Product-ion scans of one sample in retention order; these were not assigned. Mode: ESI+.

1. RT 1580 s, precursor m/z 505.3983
447.2355 [0.04] 449.3382 [0.02] 487.6762 [0.05] 488.5908 [0.03] 497.0077 [1.00]

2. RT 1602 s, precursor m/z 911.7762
562.6945 [0.01] 564.6357 [0.01] 575.4473 [0.01] 577.5848 [0.02] 587.6074 [0.03] 588.5647 [0.07] 589.5678 [0.06] 590.7444 [0.08] 591.7819 [0.01] 597.4702 [0.01] 599.6216 [0.02] 600.6937 [0.01] 603.5938 [0.01] 609.5600 [0.02] 611.6330 [0.03] 612.6727 [0.05] 613.6472 [0.04] 614.6628 [0.01] 624.6177 [0.01] 635.8961 [0.01] 651.6622 [0.02] 652.7029 [0.02] 851.9185 [0.02] 865.6539 [0.02] 876.0132 [0.02] 893.8271 [0.14] 894.8558 [0.19] 911.7740 [1.00]

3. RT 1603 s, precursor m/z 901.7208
595.4615 [0.02] 597.5021 [0.03] 599.5447 [0.08] 601.5551 [0.05] 619.5461 [0.39] 620.6638 [0.03] 621.5295 [1.00] 622.5908 [0.04] 623.4906 [0.44] 647.5410 [0.03] 883.8113 [0.04] 884.8730 [0.02]

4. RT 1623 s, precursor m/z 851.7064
547.5104 [0.05] 549.5452 [0.13] 550.5746 [0.02] 551.5784 [0.03] 552.5267 [0.04] 553.5809 [0.02] 569.4933 [0.43] 571.4878 [1.00] 573.5389 [0.09] 575.5354 [0.09] 576.5381 [0.03] 577.5593 [0.04] 578.5652 [0.03] 595.5136 [0.88] 597.5287 [0.67] 601.5254 [0.05] 623.5549 [0.43] 833.8465 [0.03] 834.8212 [0.03]

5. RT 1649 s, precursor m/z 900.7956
601.5957 [1.00] 602.3624 [0.02] 603.4772 [0.43] 865.7570 [0.05] 883.7795 [0.40]

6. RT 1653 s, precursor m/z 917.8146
348.2769 [0.15] 504.3259 [0.18] 591.5889 [0.13] 600.7666 [0.15] 601.7220 [0.11] 605.7365 [0.11] 607.4139 [0.13] 611.5189 [0.24] 613.6681 [0.50] 618.7134 [0.22] 622.7565 [0.11] 625.5132 [0.31] 635.4617 [0.74] 637.7355 [0.21] 639.6655 [0.16] 647.6270 [0.60] 649.6403 [0.19] 650.6731 [0.15] 653.4684 [0.22] 661.7825 [0.48] 662.5586 [0.13] 663.7781 [0.10] 754.5244 [0.11] 800.8506 [0.11] 857.8065 [0.43] 899.1798 [0.11] 900.1414 [1.00] 901.1577 [0.17]

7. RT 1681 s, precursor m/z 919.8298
350.3942 [0.12] 351.3339 [0.12] 562.6732 [0.11] 577.5822 [0.27] 592.7190 [0.12] 593.3891 [0.10] 594.4193 [0.14] 602.6806 [0.31] 603.6288 [0.33] 604.6597 [0.34] 605.5972 [0.16] 613.6320 [0.45] 615.6945 [0.31] 619.5673 [0.63] 620.5723 [0.29] 621.9806 [0.13] 627.6033 [0.12] 635.5880 [0.30] 636.9515 [0.12] 637.6729 [0.36] 639.6056 [0.20] 649.6995 [0.41] 650.5995 [0.16] 663.1013 [0.19] 663.7294 [0.22] 861.7711 [0.10] 902.1105 [1.00] 903.0292 [0.48]

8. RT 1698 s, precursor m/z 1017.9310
233.1037 [0.02] 243.2146 [0.03] 257.1862 [0.02] 259.2469 [0.02] 287.3189 [0.02] 369.3079 [1.00] 493.4477 [0.08] 565.4976 [0.06] 647.6022 [0.28] 649.5805 [0.59] 661.6104 [0.02] 729.6934 [0.03] 735.7384 [0.02] 737.7366 [0.03]

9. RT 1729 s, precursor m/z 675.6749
305.1844 [0.71] 306.1773 [1.00] 307.1998 [0.41] 369.3191 [0.02] 370.3842 [0.07] 371.3881 [0.03]

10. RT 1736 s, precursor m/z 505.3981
276.3237 [0.02] 342.3966 [0.03] 420.1436 [0.03] 421.0453 [0.04] 423.4297 [0.04] 445.1034 [0.08] 447.2236 [0.08] 463.2915 [0.05] 464.3162 [0.02] 487.2961 [0.08] 488.5602 [0.09] 493.8991 [0.03] 495.8502 [0.06] 496.8588 [1.00] 497.4804 [0.52] 499.1356 [0.02]

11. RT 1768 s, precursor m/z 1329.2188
570.4579 [0.07] 647.6384 [0.13] 675.7952 [0.37] 676.6606 [1.00] 879.8469 [0.09] 901.8782 [0.19] 913.6068 [0.12] 964.3077 [0.26] 979.9106 [0.07] 980.9948 [0.43] 992.5991 [0.11] 994.9874 [0.14] 997.7456 [0.10] 1004.0551 [0.13] 1034.6951 [0.17] 1103.4506 [0.25] 1109.3433 [0.09] 1190.5692 [0.17] 1213.2455 [0.08] 1244.5892 [0.15] 1265.8666 [0.08] 1272.1434 [0.20] 1276.4567 [0.16] 1278.5515 [0.12] 1284.3169 [0.09] 1290.6956 [0.10] 1310.0535 [0.13] 1312.0635 [0.20]

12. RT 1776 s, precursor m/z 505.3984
163.0575 [0.02] 362.1962 [0.03] 370.8455 [0.04] 423.1739 [0.03] 437.2858 [0.04] 445.2420 [0.04] 447.3468 [0.10] 449.3879 [0.02] 452.9632 [0.05] 462.3971 [0.02] 463.0921 [0.10] 469.5153 [0.03] 487.2666 [0.07] 488.3317 [0.03] 496.8648 [1.00] 497.5824 [0.18]

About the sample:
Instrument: LTQ Velos ETD
Sample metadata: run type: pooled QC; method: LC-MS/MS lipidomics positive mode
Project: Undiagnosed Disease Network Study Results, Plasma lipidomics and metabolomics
